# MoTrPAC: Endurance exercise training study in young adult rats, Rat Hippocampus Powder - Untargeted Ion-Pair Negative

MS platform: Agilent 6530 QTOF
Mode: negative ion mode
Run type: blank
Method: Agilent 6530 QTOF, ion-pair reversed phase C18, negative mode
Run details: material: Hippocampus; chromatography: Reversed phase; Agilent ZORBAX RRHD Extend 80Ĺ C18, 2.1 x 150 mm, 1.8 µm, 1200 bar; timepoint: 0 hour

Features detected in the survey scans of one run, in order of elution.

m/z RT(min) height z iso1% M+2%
456.994 6.72 1.9e3 - - -
236.971 6.72 1.8e3 - - -
700.925 6.72 1.8e3 - - -
564.983 6.72 1.6e3 - - -
648.969 6.72 1.2e3 - - -
590.960 6.72 1.1e3 - - -
728.961 6.72 1.0e3 - - -
542.937 6.72 9.6e2 - - -
623.977 6.72 9.2e2 - - -
547.991 6.72 7.9e2 - - -
712.872 6.72 7.1e2 - - -
786.981 6.74 1.0e3 - - -
458.973 6.74 8.5e2 - - -
557.972 6.74 7.9e2 - - -
738.874 6.74 7.0e2 - - -
524.971 6.76 2.0e3 - - -
536.914 6.76 1.5e3 - - -
736.895 6.76 1.3e3 - - -
584.939 6.76 1.1e3 - - -
620.925 6.76 1.0e3 - - -
692.923 6.76 8.4e2 - - -
906.916 6.76 7.3e2 - - -
614.914 6.76 6.7e2 - - -
606.970 6.77 2.0e3 - - -
510.939 6.77 1.4e3 - - -
698.946 6.77 1.3e3 - - -
560.944 6.77 1.2e3 - - -
782.929 6.77 1.2e3 - - -
684.920 6.77 1.1e3 - - -
690.959 6.77 9.6e2 - - -
512.929 6.77 9.6e2 - - -
726.946 6.77 9.2e2 - - -
594.929 6.77 9.0e2 - - -
438.970 6.77 7.8e2 - - -
494.930 6.79 1.4e3 - - -
740.936 6.79 1.3e3 - - -
718.908 6.79 1.3e3 - - -
810.969 6.79 1.3e3 - - -
666.943 6.79 1.2e3 - - -
742.919 6.79 1.1e3 - - -
752.864 6.79 9.7e2 - - -
888.940 6.79 8.5e2 - - -
532.925 6.79 8.2e2 - - -
408.982 6.79 6.8e2 - - -
568.943 6.79 6.7e2 - - -
464.989 6.80 2.0e3 - - -
608.962 6.80 1.5e3 - - -
681.964 6.80 1.1e3 - - -
398.952 6.80 9.7e2 - - -
734.901 6.80 9.3e2 - - -
834.985 6.80 9.1e2 - - -
701.925 6.80 9.1e2 - - -
784.899 6.80 9.1e2 - - -
758.908 6.80 8.9e2 - - -
824.913 6.80 8.5e2 - - -
452.935 6.80 8.0e2 - - -
744.903 6.80 7.6e2 - - -
868.981 6.80 7.1e2 - - -
572.988 6.82 1.6e3 - - -
752.978 6.82 1.4e3 - - -
484.972 6.82 1.3e3 - - -
490.156 6.82 1.3e3 - - -
706.946 6.82 1.2e3 - - -
818.891 6.82 1.2e3 - - -
258.991 6.82 1.0e3 - - -
846.934 6.82 1.0e3 - - -
629.998 6.82 1.0e3 - - -
708.944 6.82 8.9e2 - - -
784.923 6.82 8.4e2 - - -
560.875 6.82 8.0e2 - - -
650.953 6.82 7.4e2 - - -
640.949 6.84 2.1e3 1 37 -
416.980 6.84 2.0e3 - - -
558.951 6.84 1.6e3 - - -
624.946 6.84 1.5e3 - - -
636.883 6.84 1.4e3 - - -
646.963 6.84 1.4e3 - - -
534.920 6.84 1.3e3 - - -
724.944 6.84 1.3e3 - - -
592.939 6.84 1.2e3 - - -
828.965 6.84 1.1e3 - - -
723.952 6.84 8.6e2 - - -
738.958 6.84 8.4e2 - - -
660.909 6.84 8.3e2 - - -
554.892 6.84 8.1e2 - - -
760.898 6.84 7.3e2 - - -
576.932 6.85 1.6e3 - - -
670.980 6.85 1.6e3 - - -
564.973 6.85 1.5e3 - - -
674.941 6.85 1.1e3 - - -
532.978 6.85 8.8e2 - - -
358.965 6.85 6.7e2 - - -
682.950 6.87 2.0e3 - - -
434.951 6.87 2.0e3 - - -
728.967 6.87 1.0e3 - - -
714.955 6.87 8.2e2 - - -
128.949 6.87 8.0e2 - - -
806.930 6.87 7.9e2 - - -
490.986 6.89 1.7e3 - - -
476.962 6.89 1.3e3 - - -
824.922 6.89 1.0e3 - - -
788.952 6.90 1.0e3 - - -
382.983 6.90 9.6e2 - - -
500.103 6.90 6.9e2 - - -
638.970 6.92 1.1e3 - - -
694.907 6.92 9.5e2 - - -
684.940 6.92 9.4e2 - - -
514.957 6.92 8.9e2 - - -
882.915 6.92 7.5e2 - - -
614.976 6.94 1.6e3 - - -
764.938 6.94 1.3e3 - - -
599.960 6.94 9.7e2 - - -
408.983 6.94 9.0e2 - - -
464.017 6.94 9.0e2 - - -
456.937 6.95 1.1e3 - - -
517.953 6.95 8.7e2 - - -
736.884 6.95 7.8e2 - - -
888.927 6.95 6.8e2 - - -
588.981 6.97 1.2e3 - - -
667.936 6.97 8.9e2 - - -
782.917 6.97 8.5e2 - - -
543.949 6.97 7.7e2 - - -
619.929 6.97 7.3e2 - - -
616.922 6.99 1.6e3 - - -
846.941 6.99 1.0e3 - - -
118.926 6.99 8.3e2 - - -
760.901 6.99 7.4e2 - - -
620.997 7.00 1.2e3 - - -
283.265 7.00 1.1e3 - - -
543.008 7.00 8.0e2 - - -
706.954 7.02 1.2e3 - - -
601.943 7.02 8.2e2 - - -
758.919 7.02 8.1e2 - - -
724.949 7.02 8.0e2 - - -
501.956 7.04 9.4e2 - - -
734.909 7.04 9.2e2 - - -
623.976 7.04 8.9e2 - - -
768.974 7.04 8.1e2 - - -
341.998 7.04 7.8e2 - - -
580.928 7.04 7.8e2 - - -
698.933 7.05 1.6e3 - - -
481.988 7.05 1.1e3 - - -
674.940 7.05 9.3e2 - - -
542.928 7.05 8.6e2 - - -
627.015 7.05 8.4e2 - - -
626.937 7.05 7.0e2 - - -
634.926 7.07 1.1e3 - - -
717.007 7.07 9.0e2 - - -
534.930 7.09 1.5e3 - - -
656.965 7.09 1.2e3 - - -
684.947 7.09 9.1e2 - - -
864.929 7.09 8.4e2 - - -
650.940 7.09 7.4e2 - - -
465.011 7.09 7.2e2 - - -
429.014 7.10 1.7e3 - - -
424.001 7.10 1.5e3 - - -
532.918 7.10 8.2e2 - - -
578.933 7.10 8.0e2 - - -
652.911 7.10 7.0e2 - - -
305.023 7.12 1.8e3 - - -
756.945 7.12 1.0e3 - - -
584.934 7.12 8.0e2 - - -
465.986 7.12 7.6e2 - - -
577.932 7.12 6.7e2 - - -
588.006 7.14 1.7e3 - - -
592.942 7.14 1.4e3 - - -
506.974 7.14 1.2e3 - - -
223.020 7.14 1.1e3 - - -
610.911 7.14 9.8e2 - - -
678.867 7.14 8.0e2 - - -
425.033 7.14 7.7e2 - - -
472.003 7.14 7.6e2 - - -
720.954 7.14 7.3e2 - - -
834.977 7.14 7.1e2 - - -
576.938 7.15 1.4e3 - - -
740.919 7.15 9.8e2 - - -
730.956 7.15 6.9e2 - - -
804.952 7.17 1.5e3 - - -
752.982 7.17 1.2e3 - - -
258.990 7.17 1.1e3 - - -
602.956 7.17 8.0e2 - - -
665.964 7.17 7.8e2 - - -
663.985 7.17 7.8e2 - - -
722.950 7.19 2.0e3 - - -
316.979 7.19 1.3e3 - - -
644.986 7.19 1.2e3 - - -
623.976 7.19 1.2e3 - - -
536.919 7.19 1.1e3 - - -
467.022 7.19 1.0e3 - - -
532.928 7.19 9.4e2 - - -
502.895 7.19 9.2e2 - - -
565.965 7.19 8.7e2 - - -
398.951 7.19 8.5e2 - - -
712.967 7.19 8.4e2 - - -
774.931 7.19 7.6e2 - - -
500.970 7.19 7.5e2 - - -
436.952 7.19 7.2e2 - - -
654.986 7.19 7.2e2 - - -
702.919 7.19 7.1e2 - - -
742.921 7.20 8.8e2 - - -
798.931 7.20 8.4e2 - - -
442.970 7.22 1.2e3 - - -
581.987 7.22 1.1e3 - - -
624.958 7.22 1.0e3 - - -
470.032 7.22 9.3e2 - - -
666.941 7.22 9.2e2 - - -
584.945 7.22 8.5e2 - - -
822.934 7.22 8.5e2 1 69 -
601.941 7.22 8.2e2 - - -
547.993 7.22 7.7e2 - - -
576.931 7.24 1.4e3 - - -
589.979 7.24 1.3e3 - - -
283.264 7.24 8.6e2 - - -
640.878 7.24 8.0e2 - - -
620.928 7.25 1.2e3 - - -
510.936 7.25 1.0e3 - - -
634.929 7.25 9.5e2 - - -
513.990 7.25 8.9e2 - - -
638.878 7.25 7.4e2 - - -
834.898 7.25 7.0e2 - - -
708.933 7.25 6.7e2 - - -
400.977 7.27 1.6e3 - - -
688.969 7.27 1.1e3 - - -
720.972 7.27 9.1e2 - - -
458.969 7.27 9.0e2 - - -
580.930 7.27 8.0e2 - - -
699.935 7.27 7.0e2 - - -
714.965 7.27 6.9e2 - - -
538.997 7.29 1.4e3 - - -
620.992 7.29 1.0e3 - - -
506.994 7.29 8.6e2 - - -
704.975 7.30 2.0e3 1 26 -
607.949 7.30 1.0e3 - - -
119.946 7.30 9.7e2 - - -
566.972 7.30 9.0e2 - - -
534.920 7.30 8.7e2 - - -
667.936 7.30 7.5e2 - - -
683.946 7.30 7.3e2 - - -
648.970 7.32 1.1e3 - - -
464.014 7.32 1.1e3 - - -
770.959 7.32 7.7e2 - - -
703.898 7.32 7.3e2 - - -
532.974 7.32 7.1e2 - - -
549.964 7.34 1.2e3 - - -
625.949 7.34 8.8e2 - - -
671.978 7.34 8.3e2 - - -
565.960 7.34 7.4e2 - - -
390.000 7.34 6.8e2 - - -
236.971 7.35 1.3e3 - - -
547.989 7.35 9.7e2 - - -
559.942 7.35 7.3e2 - - -
642.936 7.37 7.7e2 - - -
840.916 7.37 7.4e2 - - -
538.935 7.37 7.1e2 - - -
541.973 7.37 7.1e2 - - -
660.931 7.37 6.9e2 - - -
631.964 7.39 8.2e2 - - -
359.030 7.39 7.4e2 - - -
636.896 7.39 6.9e2 - - -
706.948 7.40 1.3e3 - - -
606.974 7.40 1.2e3 - - -
786.977 7.40 1.2e3 - - -
472.001 7.40 1.1e3 - - -
501.957 7.40 1.1e3 - - -
718.888 7.40 7.6e2 - - -
310.202 7.40 7.0e2 - - -
746.965 7.42 1.6e3 - - -
581.991 7.42 1.0e3 - - -
568.960 7.42 8.1e2 - - -
806.946 7.42 7.3e2 - - -
682.957 7.44 1.8e3 - - -
762.963 7.44 1.2e3 - - -
436.948 7.44 1.1e3 - - -
713.968 7.44 1.0e3 - - -
764.945 7.44 9.9e2 - - -
788.955 7.44 9.9e2 - - -
846.938 7.44 8.1e2 - - -
627.012 7.45 1.6e3 - - -
792.995 7.45 1.1e3 - - -
720.974 7.45 1.0e3 - - -
780.948 7.45 9.6e2 - - -
674.946 7.45 9.2e2 - - -
716.917 7.45 8.4e2 - - -
626.929 7.45 7.7e2 - - -
601.955 7.45 7.1e2 - - -
686.974 7.47 1.8e3 - - -
624.950 7.47 1.2e3 - - -
724.948 7.47 1.1e3 - - -
880.940 7.47 9.7e2 - - -
663.991 7.47 8.1e2 - - -
758.924 7.47 7.2e2 - - -
563.990 7.47 7.0e2 - - -
625.943 7.49 1.1e3 - - -
441.032 7.49 8.1e2 - - -
734.904 7.49 7.4e2 - - -
824.911 7.49 6.8e2 - - -
506.004 7.52 1.7e3 - - -
465.984 7.52 1.0e3 - - -
625.952 7.52 9.9e2 - - -
581.985 7.52 7.7e2 - - -
514.124 7.52 7.5e2 - - -
716.934 7.52 7.4e2 - - -
119.947 7.52 6.9e2 - - -
584.953 7.54 8.0e2 - - -
557.121 7.54 7.4e2 - - -
378.187 7.55 1.9e3 - - -
334.978 7.55 9.9e2 - - -
484.970 7.55 9.5e2 - - -
299.159 7.55 9.1e2 - - -
408.982 7.55 8.9e2 - - -
456.996 7.57 1.3e3 - - -
740.943 7.57 1.1e3 - - -
483.965 7.57 9.5e2 - - -
632.954 7.57 7.6e2 - - -
540.926 7.57 7.3e2 - - -
517.960 7.57 6.9e2 - - -
595.990 7.59 9.4e2 - - -
392.966 7.59 8.7e2 - - -
654.150 7.59 8.7e2 - - -
614.979 7.59 7.9e2 - - -
566.972 7.60 9.7e2 - - -
755.952 7.60 8.6e2 - - -
476.140 7.60 8.5e2 - - -
678.138 7.60 7.6e2 - - -
215.922 7.62 1.2e3 - - -
574.959 7.62 1.0e3 - - -
382.985 7.62 8.8e2 - - -
539.150 7.62 7.5e2 - - -
620.941 7.62 7.5e2 - - -
742.930 7.62 7.4e2 - - -
545.169 7.62 6.8e2 - - -
600.949 7.64 1.6e3 - - -
554.147 7.64 1.5e3 - - -
551.030 7.64 1.4e3 - - -
646.965 7.64 1.2e3 - - -
549.025 7.64 1.2e3 - - -
698.949 7.64 1.1e3 - - -
621.001 7.64 1.1e3 - - -
572.987 7.64 1.1e3 - - -
624.952 7.64 1.0e3 - - -
467.020 7.64 9.7e2 - - -
607.950 7.64 8.4e2 - - -
448.996 7.64 7.5e2 - - -
441.038 7.64 6.6e2 - - -
742.169 7.65 1.1e3 - - -
494.931 7.65 1.1e3 - - -
474.142 7.65 1.1e3 - - -
792.998 7.65 9.9e2 - - -
616.934 7.65 9.7e2 - - -
671.977 7.65 9.3e2 - - -
834.982 7.65 9.2e2 - - -
910.968 7.65 8.9e2 - - -
425.033 7.65 8.5e2 - - -
510.942 7.65 8.2e2 - - -
523.975 7.65 8.1e2 - - -
690.963 7.65 7.4e2 - - -
542.194 7.67 1.6e3 - - -
524.974 7.67 1.6e3 - - -
638.971 7.67 1.5e3 - - -
390.143 7.67 1.4e3 - - -
496.162 7.67 1.3e3 - - -
751.006 7.67 1.2e3 - - -
601.935 7.67 1.2e3 - - -
982.015 7.67 1.2e3 - - -
675.023 7.67 1.1e3 - - -
706.943 7.67 1.0e3 1 59 -
490.157 7.67 9.7e2 - - -
625.948 7.67 9.4e2 - - -
119.946 7.67 9.2e2 - - -
506.996 7.67 8.6e2 - - -
618.913 7.67 8.5e2 - - -
442.964 7.67 8.5e2 - - -
470.031 7.67 8.4e2 - - -
513.991 7.67 8.3e2 - - -
1038.928 7.67 7.5e2 - - -
578.165 7.69 2.0e3 - - -
642.945 7.69 1.5e3 - - -
576.939 7.69 1.1e3 - - -
400.976 7.69 1.1e3 - - -
607.958 7.69 1.1e3 - - -
636.150 7.69 1.1e3 - - -
549.971 7.69 9.8e2 - - -
499.986 7.69 9.7e2 - - -
798.937 7.69 9.3e2 - - -
730.973 7.69 7.7e2 - - -
1062.021 7.69 7.2e2 - - -
589.978 7.70 2.1e3 - - -
658.936 7.70 1.4e3 - - -
728.970 7.70 1.1e3 - - -
236.971 7.70 1.1e3 - - -
672.120 7.70 1.1e3 - - -
688.973 7.70 1.0e3 - - -
724.940 7.70 9.9e2 - - -
716.920 7.70 9.8e2 - - -
556.145 7.70 9.8e2 - - -
475.123 7.70 8.6e2 - - -
347.012 7.72 1.6e3 - - -
255.232 7.72 9.6e2 - - -
631.023 7.72 9.5e2 - - -
868.982 7.72 9.1e2 - - -
